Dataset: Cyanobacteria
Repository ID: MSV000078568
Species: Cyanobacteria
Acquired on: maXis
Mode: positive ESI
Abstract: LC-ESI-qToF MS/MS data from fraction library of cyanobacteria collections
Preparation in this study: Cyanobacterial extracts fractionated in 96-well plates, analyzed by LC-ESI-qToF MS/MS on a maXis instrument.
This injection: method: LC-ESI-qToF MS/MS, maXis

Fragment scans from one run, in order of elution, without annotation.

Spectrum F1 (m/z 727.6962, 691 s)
122.099 = 35%
125.104 = 30%
158.962 = 63%
178.988 = 32%
216.915 = 27%
216.938 = 32%
219.098 = 28%
226.952 = 37%
227.962 = 34%
252.876 = 55%
253.869 = 27%
280.247 = 26%
307.154 = 32%
338.925 = 26%
371.154 = 38%
379.201 = 29%
396.377 = 28%
409.258 = 28%
420.868 = 27%
433.223 = 28%
437.337 = 27%
443.328 = 33%
455.111 = 28%
455.323 = 27%
460.355 = 27%
524.829 = 27%
525.266 = 27%
568.445 = 27%
590.819 = 35%
591.162 = 28%
655.388 = 30%
665.471 = 32%
685.436 = 51%
685.655 = 27%
686.434 = 100%
698.478 = 28%

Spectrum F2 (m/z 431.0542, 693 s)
90.976 = 6%
129.987 = 4%
146.978 = 4%
158.966 = 16%
161.026 = 4%
166.092 = 5%
172.071 = 5%
226.952 = 100%
227.951 = 11%
243.941 = 4%
246.858 = 6%
294.941 = 4%
294.968 = 5%
311.289 = 4%
312.301 = 4%
315.109 = 4%
324.356 = 4%
362.927 = 13%
383.354 = 4%
390.276 = 4%
393.332 = 4%
397.257 = 5%
415.257 = 7%
415.310 = 4%
417.267 = 4%
428.239 = 4%
428.274 = 5%
429.273 = 11%
429.322 = 12%
429.368 = 4%

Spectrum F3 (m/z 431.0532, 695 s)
127.151 = 5%
129.978 = 6%
150.020 = 5%
152.146 = 6%
158.964 = 28%
190.169 = 5%
226.952 = 100%
227.957 = 7%
243.074 = 5%
277.930 = 6%
294.923 = 5%
295.935 = 7%
296.997 = 6%
310.072 = 6%
311.297 = 5%
312.304 = 6%
313.307 = 6%
362.923 = 5%
374.249 = 6%
385.215 = 6%
396.241 = 6%
397.235 = 5%
414.289 = 5%
415.250 = 10%
429.178 = 4%
429.214 = 5%
429.276 = 8%
429.319 = 28%

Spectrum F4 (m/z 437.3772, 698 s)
127.155 = 100%
129.977 = 78%
149.020 = 78%
149.071 = 73%
185.883 = 63%
198.145 = 84%
231.096 = 65%
236.976 = 59%
252.886 = 97%
259.110 = 90%
283.174 = 65%
300.962 = 68%
308.958 = 56%
320.862 = 48%
340.129 = 67%
371.168 = 65%
372.161 = 75%
374.264 = 59%
389.187 = 68%
423.322 = 60%
434.288 = 90%
435.300 = 51%

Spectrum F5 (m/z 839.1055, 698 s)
90.979 = 10%
130.159 = 10%
150.044 = 11%
158.961 = 26%
209.040 = 11%
218.105 = 10%
226.952 = 100%
227.954 = 10%
252.883 = 10%
265.961 = 15%
292.896 = 13%
300.963 = 20%
305.091 = 13%
336.919 = 11%
342.158 = 12%
362.918 = 21%
363.923 = 10%
376.214 = 12%
406.954 = 10%
408.935 = 10%
430.912 = 21%
431.908 = 10%
472.794 = 13%
498.905 = 14%
566.880 = 44%
568.879 = 10%
617.522 = 11%
625.398 = 10%
634.870 = 21%
639.423 = 10%
702.855 = 22%
735.661 = 10%
771.490 = 13%
771.853 = 10%
772.478 = 15%
837.594 = 14%

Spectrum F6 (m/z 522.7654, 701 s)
155.182 = 45%
175.125 = 44%
183.099 = 43%
212.019 = 44%
214.075 = 55%
216.916 = 44%
248.163 = 54%
268.292 = 56%
270.277 = 46%
270.316 = 54%
272.322 = 43%
304.283 = 55%
320.869 = 70%
330.861 = 88%
366.396 = 47%
379.715 = 43%
388.854 = 85%
388.881 = 52%
441.296 = 47%
455.266 = 57%
455.312 = 67%
456.298 = 43%
478.536 = 45%
492.564 = 43%
503.305 = 46%
519.294 = 43%
519.383 = 52%
519.843 = 49%
520.285 = 56%
520.338 = 48%
520.536 = 54%
520.585 = 100%
520.823 = 51%
521.185 = 78%
521.251 = 84%
522.768 = 56%

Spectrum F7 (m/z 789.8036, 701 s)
93.062 = 33%
158.964 = 52%
159.037 = 28%
173.059 = 29%
205.086 = 31%
226.950 = 37%
233.085 = 77%
251.094 = 55%
261.072 = 50%
268.994 = 25%
279.090 = 100%
280.080 = 26%
296.014 = 25%
297.097 = 46%
298.096 = 27%
353.157 = 29%
365.289 = 33%
377.265 = 29%
421.255 = 25%
430.923 = 37%
441.925 = 27%
446.361 = 25%
506.278 = 42%
515.325 = 29%
515.910 = 38%
522.596 = 25%
619.424 = 27%
664.464 = 27%
678.440 = 30%
719.836 = 27%
729.520 = 34%
730.519 = 31%
785.664 = 32%
786.065 = 27%
786.579 = 49%
787.596 = 38%

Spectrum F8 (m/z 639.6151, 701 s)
106.958 = 63%
109.092 = 42%
158.964 = 47%
217.043 = 34%
226.952 = 69%
227.127 = 37%
243.951 = 65%
255.249 = 48%
265.959 = 100%
283.257 = 50%
283.281 = 41%
311.306 = 68%
335.194 = 37%
336.934 = 42%
354.884 = 36%
357.185 = 37%
362.924 = 46%
368.383 = 44%
371.889 = 36%
402.995 = 40%
425.172 = 36%
437.859 = 39%
441.285 = 37%
468.259 = 34%
469.954 = 37%
503.912 = 39%
506.793 = 45%
524.339 = 34%
537.413 = 36%
569.310 = 64%
636.447 = 86%
637.037 = 41%
637.333 = 50%
637.390 = 80%
637.467 = 62%
639.614 = 41%

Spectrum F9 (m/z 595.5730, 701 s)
134.998 = 26%
144.078 = 33%
156.068 = 23%
184.878 = 54%
195.065 = 25%
226.950 = 100%
239.098 = 24%
252.880 = 38%
254.283 = 27%
257.148 = 32%
294.934 = 26%
322.870 = 28%
362.922 = 38%
388.873 = 27%
392.949 = 26%
395.881 = 23%
425.283 = 31%
430.904 = 30%
435.490 = 31%
440.166 = 28%
508.550 = 35%
510.279 = 27%
521.559 = 29%
525.295 = 30%
526.285 = 41%
528.246 = 23%
533.086 = 25%
541.517 = 29%
553.461 = 23%
557.464 = 24%
563.232 = 31%
592.443 = 23%
592.605 = 30%
593.370 = 25%
593.422 = 30%
593.458 = 30%

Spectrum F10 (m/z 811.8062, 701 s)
135.004 = 25%
150.106 = 32%
150.125 = 36%
158.960 = 36%
165.086 = 29%
175.151 = 23%
200.952 = 25%
226.950 = 61%
227.958 = 23%
242.296 = 25%
286.877 = 31%
287.180 = 23%
320.870 = 23%
328.247 = 25%
331.913 = 27%
362.927 = 23%
391.192 = 25%
392.097 = 28%
401.927 = 39%
408.272 = 24%
430.902 = 40%
445.299 = 31%
461.344 = 28%
469.912 = 30%
507.324 = 70%
508.335 = 39%
537.904 = 25%
569.290 = 32%
587.300 = 100%
588.276 = 23%
588.318 = 28%
605.897 = 41%
652.740 = 29%
699.423 = 62%
700.415 = 68%
809.548 = 24%

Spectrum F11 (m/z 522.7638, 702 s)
123.098 = 34%
158.967 = 30%
209.095 = 46%
254.069 = 33%
268.299 = 30%
270.321 = 100%
271.313 = 57%
271.339 = 32%
282.322 = 34%
282.961 = 32%
284.296 = 41%
353.117 = 32%
388.840 = 30%
389.000 = 38%
393.194 = 33%
424.111 = 47%
452.160 = 31%
455.314 = 32%
455.498 = 41%
456.310 = 31%
457.324 = 30%
457.864 = 29%
458.955 = 33%
463.155 = 31%
464.534 = 48%
479.473 = 33%
486.289 = 30%
506.543 = 33%
507.255 = 35%
519.827 = 35%
520.336 = 35%
520.444 = 35%
520.574 = 48%
520.661 = 35%
521.137 = 36%
521.264 = 58%

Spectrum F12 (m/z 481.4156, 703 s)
90.972 = 14%
210.112 = 15%
226.118 = 11%
227.202 = 11%
243.227 = 13%
249.092 = 11%
257.269 = 11%
258.973 = 14%
268.114 = 13%
268.299 = 16%
276.172 = 15%
278.006 = 17%
281.998 = 12%
297.203 = 12%
307.195 = 17%
315.215 = 11%
343.235 = 14%
349.195 = 13%
369.806 = 13%
380.143 = 16%
411.236 = 17%
413.197 = 12%
425.415 = 19%
434.288 = 11%
441.299 = 100%
441.395 = 13%
442.301 = 17%
443.315 = 8%
452.444 = 13%
478.500 = 11%
479.199 = 12%
479.238 = 9%
479.521 = 12%
479.774 = 14%

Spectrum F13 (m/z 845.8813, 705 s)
122.098 = 26%
139.078 = 26%
189.098 = 24%
226.951 = 31%
235.095 = 23%
263.197 = 22%
279.087 = 65%
284.909 = 24%
294.960 = 30%
311.935 = 26%
325.094 = 25%
333.205 = 22%
366.900 = 23%
368.979 = 29%
416.316 = 24%
427.275 = 26%
430.918 = 28%
431.258 = 29%
503.087 = 25%
511.237 = 22%
516.863 = 27%
521.287 = 23%
566.882 = 24%
606.454 = 22%
647.910 = 23%
677.892 = 28%
729.524 = 23%
733.522 = 32%
734.478 = 32%
741.899 = 37%
775.868 = 24%
785.579 = 32%
802.011 = 28%
843.502 = 29%
843.589 = 43%
843.667 = 100%

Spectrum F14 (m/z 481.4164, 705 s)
141.158 = 22%
142.062 = 24%
147.077 = 25%
156.076 = 26%
167.107 = 24%
209.049 = 25%
236.946 = 22%
243.941 = 20%
245.946 = 22%
256.273 = 30%
257.094 = 24%
315.155 = 21%
432.854 = 28%
441.303 = 100%
442.303 = 42%
463.266 = 23%
479.159 = 23%
479.282 = 24%
479.340 = 26%
479.447 = 39%
479.511 = 31%
479.782 = 22%

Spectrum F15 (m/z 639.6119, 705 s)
122.098 = 57%
158.965 = 72%
216.926 = 59%
227.963 = 100%
245.095 = 68%
266.961 = 57%
279.138 = 90%
283.262 = 60%
287.143 = 62%
297.996 = 62%
309.270 = 81%
311.283 = 57%
355.683 = 78%
362.920 = 62%
371.387 = 60%
372.159 = 63%
385.233 = 59%
394.866 = 76%
400.933 = 57%
430.923 = 68%
432.957 = 66%
437.865 = 63%
473.216 = 66%
480.205 = 93%
488.890 = 62%
507.147 = 63%
513.264 = 69%
537.322 = 62%
553.292 = 99%
560.427 = 73%
569.310 = 87%
572.259 = 71%
633.041 = 57%
636.478 = 66%
637.349 = 57%
637.514 = 68%

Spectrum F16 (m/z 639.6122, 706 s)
125.104 = 69%
133.985 = 71%
146.113 = 68%
158.961 = 100%
159.042 = 85%
167.109 = 60%
210.103 = 71%
214.988 = 68%
217.102 = 75%
226.954 = 69%
227.960 = 65%
232.978 = 75%
237.103 = 61%
243.130 = 68%
280.303 = 61%
297.326 = 60%
311.292 = 67%
333.953 = 60%
339.030 = 69%
342.045 = 61%
353.902 = 60%
372.162 = 62%
383.267 = 65%
427.218 = 61%
491.462 = 61%
508.927 = 64%
517.817 = 68%
565.397 = 62%
569.311 = 83%
570.397 = 64%
571.341 = 74%
593.859 = 62%
596.475 = 68%
636.414 = 62%
637.370 = 89%
637.510 = 82%

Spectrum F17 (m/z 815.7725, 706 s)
133.989 = 32%
135.000 = 31%
157.099 = 32%
158.967 = 37%
203.000 = 34%
209.086 = 29%
226.949 = 82%
231.105 = 30%
233.082 = 31%
243.934 = 28%
263.139 = 31%
265.962 = 31%
268.961 = 30%
270.991 = 28%
280.087 = 30%
286.971 = 28%
287.101 = 39%
297.165 = 28%
301.198 = 28%
323.117 = 34%
334.161 = 30%
338.265 = 36%
381.268 = 35%
474.935 = 28%
486.952 = 32%
498.885 = 51%
537.912 = 30%
661.544 = 32%
718.340 = 28%
728.986 = 32%
811.546 = 41%
812.561 = 100%
813.527 = 91%
813.709 = 31%
814.023 = 28%
814.114 = 28%

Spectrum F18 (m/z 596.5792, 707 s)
153.124 = 26%
155.068 = 35%
158.968 = 42%
169.103 = 29%
172.980 = 29%
184.892 = 33%
188.991 = 26%
189.076 = 28%
199.087 = 33%
213.148 = 29%
217.099 = 28%
219.100 = 31%
226.953 = 100%
256.912 = 44%
311.218 = 26%
329.117 = 32%
331.170 = 33%
337.146 = 31%
355.690 = 29%
362.925 = 69%
362.957 = 32%
389.973 = 27%
441.135 = 28%
457.302 = 29%
486.916 = 31%
506.359 = 28%
509.270 = 30%
525.284 = 38%
529.303 = 28%
567.391 = 29%
580.475 = 37%
593.374 = 28%
593.849 = 31%
594.373 = 27%
594.508 = 45%
594.659 = 28%

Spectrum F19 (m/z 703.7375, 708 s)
150.128 = 9%
158.960 = 48%
226.952 = 71%
236.983 = 11%
243.956 = 9%
270.975 = 9%
294.941 = 9%
311.299 = 9%
323.901 = 10%
362.929 = 30%
367.135 = 10%
382.306 = 10%
401.938 = 11%
420.794 = 9%
430.916 = 100%
479.264 = 35%
498.903 = 25%
535.317 = 13%
540.522 = 11%
547.344 = 8%
564.485 = 10%
566.899 = 19%
567.904 = 15%
569.317 = 11%
591.171 = 10%
591.384 = 44%
592.390 = 13%
593.395 = 13%
612.865 = 8%
613.358 = 8%
663.475 = 8%
700.648 = 10%
701.125 = 8%
701.334 = 10%
701.396 = 17%
701.530 = 13%

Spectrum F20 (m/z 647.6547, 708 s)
125.026 = 41%
147.043 = 48%
149.061 = 51%
158.967 = 41%
165.048 = 41%
172.113 = 39%
173.080 = 40%
175.038 = 47%
190.120 = 73%
211.062 = 57%
226.950 = 64%
229.079 = 41%
256.969 = 44%
294.943 = 42%
362.928 = 39%
363.188 = 42%
379.919 = 55%
423.204 = 65%
436.243 = 38%
447.906 = 48%
453.308 = 42%
476.303 = 47%
481.260 = 47%
515.764 = 43%
535.321 = 56%
536.315 = 100%
537.368 = 48%
582.928 = 45%
622.404 = 44%
623.412 = 39%
643.880 = 39%
644.359 = 39%
644.522 = 40%
644.557 = 71%
644.987 = 57%
645.480 = 78%

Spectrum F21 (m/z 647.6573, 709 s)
109.038 = 21%
122.098 = 19%
158.966 = 36%
165.055 = 20%
193.047 = 20%
212.058 = 18%
226.952 = 35%
229.071 = 24%
229.156 = 19%
243.943 = 27%
319.194 = 23%
335.311 = 19%
369.102 = 20%
379.933 = 18%
405.181 = 19%
406.189 = 24%
420.883 = 20%
423.194 = 35%
430.907 = 35%
449.292 = 21%
460.281 = 19%
461.243 = 34%
475.304 = 25%
475.560 = 25%
476.306 = 21%
479.264 = 37%
481.291 = 20%
508.923 = 18%
513.191 = 24%
535.323 = 100%
536.321 = 41%
582.504 = 18%
587.437 = 22%
592.388 = 21%
645.485 = 30%
645.835 = 20%

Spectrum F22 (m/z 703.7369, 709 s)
158.965 = 48%
189.142 = 11%
195.071 = 12%
207.071 = 11%
226.951 = 100%
227.199 = 11%
232.972 = 11%
267.166 = 12%
271.080 = 11%
298.972 = 11%
299.096 = 13%
302.294 = 11%
362.928 = 36%
418.918 = 11%
430.915 = 87%
430.993 = 11%
436.974 = 15%
444.308 = 14%
454.282 = 11%
477.936 = 12%
479.261 = 56%
481.268 = 13%
498.905 = 23%
525.871 = 11%
566.891 = 18%
591.378 = 82%
591.447 = 12%
592.388 = 27%
593.397 = 12%
634.864 = 18%
636.444 = 12%
637.544 = 16%
672.489 = 11%
700.313 = 11%
700.504 = 12%
701.395 = 15%

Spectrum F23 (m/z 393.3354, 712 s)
149.024 = 90%
158.962 = 100%
226.959 = 58%
284.288 = 56%
367.184 = 52%
390.191 = 56%
391.196 = 43%
391.245 = 47%
391.320 = 97%
391.361 = 40%

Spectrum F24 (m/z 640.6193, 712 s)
105.072 = 78%
107.967 = 55%
133.105 = 52%
163.072 = 61%
181.047 = 61%
201.112 = 61%
207.068 = 64%
226.955 = 57%
233.114 = 48%
236.059 = 52%
243.951 = 49%
253.075 = 100%
269.952 = 49%
271.147 = 72%
282.277 = 59%
282.959 = 54%
295.188 = 57%
309.145 = 47%
310.305 = 48%
311.307 = 53%
327.147 = 93%
333.207 = 76%
362.926 = 47%
383.206 = 52%
419.214 = 47%
435.871 = 54%
440.949 = 84%
442.225 = 56%
496.329 = 51%
504.827 = 56%
546.604 = 49%
555.303 = 48%
569.007 = 49%
569.326 = 54%
636.910 = 54%
638.690 = 53%

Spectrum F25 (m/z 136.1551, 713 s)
73.883 = 10%
91.050 = 8%
94.063 = 10%
101.946 = 10%
106.061 = 9%
107.071 = 8%
108.087 = 8%
120.077 = 16%
120.105 = 13%
121.089 = 100%
122.086 = 7%
134.059 = 8%
134.076 = 5%
134.098 = 13%

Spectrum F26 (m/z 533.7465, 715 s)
129.986 = 38%
130.158 = 38%
131.165 = 27%
158.965 = 54%
196.171 = 26%
221.973 = 29%
226.952 = 100%
243.941 = 24%
252.872 = 24%
254.287 = 72%
264.271 = 27%
265.964 = 71%
282.314 = 41%
284.299 = 27%
288.028 = 30%
318.791 = 52%
324.332 = 24%
326.915 = 24%
362.929 = 24%
369.080 = 24%
398.097 = 29%
401.006 = 27%
407.173 = 32%
444.281 = 27%
455.154 = 27%
483.229 = 25%
486.344 = 38%
491.314 = 25%
497.291 = 25%
530.185 = 24%
530.492 = 25%
531.258 = 32%
531.360 = 61%
531.416 = 26%
532.125 = 31%

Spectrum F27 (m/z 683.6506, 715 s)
127.033 = 33%
151.127 = 32%
191.074 = 47%
195.060 = 33%
197.975 = 37%
208.067 = 40%
217.100 = 36%
220.021 = 33%
226.954 = 100%
227.956 = 36%
241.007 = 35%
271.085 = 32%
292.098 = 35%
327.144 = 39%
328.271 = 43%
362.920 = 42%
365.283 = 47%
378.876 = 39%
384.965 = 38%
430.904 = 39%
439.258 = 53%
490.539 = 33%
497.322 = 32%
547.304 = 32%
548.058 = 37%
550.871 = 34%
597.316 = 35%
601.547 = 45%
614.359 = 39%
619.461 = 38%
622.426 = 35%
631.328 = 40%
640.369 = 32%
681.410 = 34%
681.618 = 34%
681.744 = 33%

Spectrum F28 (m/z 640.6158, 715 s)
122.098 = 57%
137.112 = 35%
158.970 = 64%
185.076 = 46%
202.981 = 36%
217.112 = 33%
226.949 = 40%
232.983 = 37%
237.186 = 34%
264.261 = 40%
265.952 = 34%
282.321 = 44%
283.265 = 56%
283.324 = 33%
284.266 = 36%
301.051 = 35%
309.145 = 40%
311.295 = 100%
324.174 = 38%
353.837 = 33%
435.223 = 46%
464.364 = 35%
465.368 = 42%
469.235 = 43%
474.122 = 36%
504.945 = 55%
527.275 = 50%
567.469 = 41%
569.310 = 38%
577.246 = 42%
583.348 = 37%
583.410 = 36%
634.877 = 37%
637.607 = 36%
637.929 = 38%
638.462 = 42%

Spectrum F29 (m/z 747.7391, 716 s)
108.008 = 19%
177.100 = 17%
189.086 = 16%
205.083 = 54%
206.076 = 17%
216.933 = 18%
226.949 = 47%
233.081 = 42%
251.091 = 100%
253.085 = 18%
269.101 = 24%
294.941 = 17%
297.248 = 17%
308.156 = 18%
403.202 = 36%
430.920 = 21%
463.232 = 32%
464.239 = 18%
575.345 = 38%
583.882 = 17%
635.376 = 50%
635.387 = 26%
636.378 = 17%
683.457 = 19%
684.435 = 17%
687.490 = 70%
688.488 = 20%
689.519 = 19%
710.366 = 23%
711.368 = 25%
743.972 = 17%
744.525 = 31%
744.533 = 43%
744.826 = 29%
745.421 = 17%
745.536 = 40%

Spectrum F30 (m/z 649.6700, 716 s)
106.952 = 12%
158.965 = 17%
164.920 = 13%
168.078 = 11%
195.060 = 10%
197.966 = 11%
213.080 = 33%
216.924 = 11%
226.950 = 19%
241.094 = 10%
258.285 = 11%
283.253 = 10%
305.173 = 14%
311.068 = 17%
325.052 = 10%
388.839 = 10%
415.798 = 11%
420.872 = 11%
423.197 = 18%
430.916 = 10%
441.286 = 11%
447.901 = 12%
448.897 = 11%
475.303 = 10%
478.326 = 13%
535.325 = 23%
536.332 = 12%
537.331 = 16%
538.340 = 23%
567.350 = 13%
583.871 = 11%
584.890 = 11%
589.430 = 15%
590.441 = 15%
647.449 = 100%
648.099 = 12%

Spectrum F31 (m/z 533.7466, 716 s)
108.083 = 42%
158.965 = 46%
184.898 = 34%
205.112 = 33%
226.949 = 100%
227.955 = 36%
254.285 = 90%
255.285 = 77%
257.132 = 34%
281.296 = 39%
282.321 = 76%
284.923 = 38%
298.980 = 34%
354.855 = 46%
451.785 = 42%
453.785 = 66%
469.342 = 48%
487.954 = 47%
489.322 = 33%
492.554 = 43%
493.327 = 33%
493.411 = 34%
504.343 = 41%
506.244 = 34%
510.829 = 34%
525.626 = 35%
530.322 = 44%
531.225 = 78%
531.314 = 38%
531.374 = 41%
531.463 = 72%

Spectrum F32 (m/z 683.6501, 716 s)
135.079 = 53%
137.047 = 44%
158.960 = 52%
163.121 = 47%
181.049 = 56%
182.044 = 54%
226.952 = 55%
227.962 = 56%
235.061 = 47%
252.872 = 51%
255.168 = 46%
303.167 = 54%
326.201 = 49%
341.012 = 47%
362.921 = 100%
362.955 = 45%
430.938 = 53%
467.344 = 49%
480.267 = 62%
504.946 = 55%
510.551 = 46%
515.196 = 45%
515.887 = 44%
518.281 = 44%
570.891 = 60%
573.408 = 55%
603.343 = 44%
613.324 = 82%
615.342 = 56%
633.734 = 44%
642.423 = 61%
649.422 = 45%
651.376 = 45%
663.610 = 45%
665.456 = 44%
680.475 = 91%

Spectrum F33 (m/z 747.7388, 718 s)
159.096 = 8%
174.203 = 8%
196.079 = 7%
200.951 = 14%
205.086 = 12%
226.953 = 13%
233.083 = 14%
241.048 = 9%
243.935 = 8%
251.093 = 100%
255.120 = 7%
268.962 = 9%
269.102 = 11%
270.099 = 7%
305.000 = 7%
317.184 = 7%
351.117 = 7%
362.928 = 7%
403.206 = 12%
408.182 = 7%
430.904 = 8%
463.227 = 19%
543.415 = 8%
554.426 = 9%
575.350 = 11%
615.342 = 8%
633.479 = 8%
683.424 = 11%
687.480 = 18%
688.485 = 16%
689.500 = 7%
689.668 = 8%
744.552 = 13%
744.828 = 19%
745.396 = 8%
745.548 = 17%

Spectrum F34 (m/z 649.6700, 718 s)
121.063 = 17%
158.960 = 16%
165.087 = 16%
168.070 = 16%
178.114 = 16%
190.159 = 19%
213.073 = 52%
214.076 = 27%
226.953 = 44%
247.204 = 16%
256.970 = 16%
305.174 = 17%
312.091 = 23%
320.274 = 19%
320.862 = 19%
325.059 = 18%
362.925 = 16%
365.193 = 28%
378.907 = 18%
379.908 = 20%
441.295 = 16%
447.905 = 39%
457.913 = 22%
469.908 = 17%
517.227 = 16%
535.326 = 53%
535.369 = 19%
537.353 = 31%
581.868 = 16%
590.444 = 23%
619.367 = 18%
629.185 = 18%
646.513 = 24%
646.667 = 23%
647.446 = 100%
647.569 = 18%

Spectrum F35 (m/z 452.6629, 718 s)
158.965 = 98%
216.926 = 59%
217.103 = 56%
229.274 = 58%
232.133 = 56%
242.282 = 63%
265.100 = 69%
282.293 = 59%
332.841 = 58%
343.350 = 63%
371.161 = 59%
385.188 = 70%
385.223 = 56%
393.191 = 61%
403.192 = 56%
413.270 = 100%
414.256 = 69%
450.209 = 70%
450.256 = 59%
450.288 = 64%
450.403 = 47%

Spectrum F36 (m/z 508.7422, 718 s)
127.037 = 27%
171.060 = 27%
217.115 = 24%
226.945 = 46%
232.139 = 37%
232.989 = 27%
236.243 = 26%
237.107 = 27%
237.962 = 27%
243.926 = 24%
256.301 = 26%
256.323 = 26%
264.266 = 45%
264.332 = 28%
304.984 = 25%
305.817 = 24%
309.173 = 30%
340.176 = 30%
350.323 = 36%
381.184 = 31%
421.204 = 30%
427.182 = 23%
439.241 = 23%
441.304 = 100%
442.293 = 37%
448.210 = 26%
453.813 = 26%
464.527 = 25%
466.507 = 46%
469.364 = 32%
471.150 = 24%
475.310 = 26%
492.479 = 24%
494.473 = 24%
504.867 = 24%
507.184 = 45%

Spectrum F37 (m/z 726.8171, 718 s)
90.982 = 29%
205.090 = 27%
207.069 = 32%
209.087 = 26%
226.949 = 33%
235.064 = 65%
243.172 = 26%
248.155 = 27%
255.069 = 26%
264.938 = 32%
271.089 = 39%
294.139 = 33%
312.148 = 26%
340.267 = 25%
349.226 = 30%
362.921 = 27%
384.205 = 24%
385.895 = 27%
439.266 = 61%
440.279 = 24%
482.765 = 26%
493.346 = 26%
495.597 = 25%
513.176 = 26%
524.993 = 27%
546.090 = 31%
569.324 = 26%
632.493 = 30%
654.977 = 25%
657.369 = 30%
658.403 = 25%
661.321 = 25%
685.432 = 100%
686.438 = 43%
723.482 = 30%
724.500 = 25%

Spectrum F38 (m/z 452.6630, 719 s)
141.118 = 56%
141.137 = 69%
184.898 = 77%
216.921 = 91%
226.954 = 41%
256.963 = 61%
259.092 = 56%
280.311 = 59%
289.191 = 55%
323.146 = 83%
327.903 = 91%
366.169 = 64%
371.166 = 100%
385.133 = 59%
389.189 = 63%
408.362 = 84%
414.266 = 56%
419.253 = 77%
419.767 = 84%
433.344 = 61%
440.021 = 61%
450.745 = 56%

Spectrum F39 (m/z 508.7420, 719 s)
141.128 = 59%
180.188 = 51%
186.079 = 40%
203.915 = 40%
208.894 = 49%
225.234 = 41%
226.954 = 52%
229.241 = 51%
236.244 = 61%
254.298 = 72%
256.294 = 46%
266.965 = 49%
287.147 = 51%
304.975 = 38%
315.149 = 51%
359.865 = 39%
371.159 = 38%
423.161 = 39%
437.233 = 41%
438.237 = 99%
439.153 = 39%
442.290 = 40%
463.130 = 41%
464.507 = 48%
474.464 = 43%
492.469 = 100%
493.478 = 41%
505.215 = 49%
505.425 = 44%
505.542 = 92%
506.463 = 39%
506.564 = 84%
507.107 = 38%

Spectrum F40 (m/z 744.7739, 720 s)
122.116 = 16%
126.884 = 16%
129.985 = 19%
161.095 = 18%
187.072 = 34%
197.978 = 16%
200.951 = 16%
205.086 = 41%
226.950 = 44%
233.077 = 64%
251.093 = 100%
253.008 = 22%
262.114 = 18%
269.102 = 92%
270.102 = 24%
282.249 = 16%
290.140 = 17%
305.170 = 35%
308.154 = 19%
463.229 = 21%
465.175 = 17%
472.918 = 19%
515.344 = 37%
523.239 = 27%
537.960 = 16%
572.387 = 46%
575.352 = 34%
608.883 = 23%
632.406 = 19%
635.376 = 18%
636.378 = 17%
685.519 = 23%
687.477 = 36%
688.481 = 26%
742.527 = 67%
743.196 = 17%
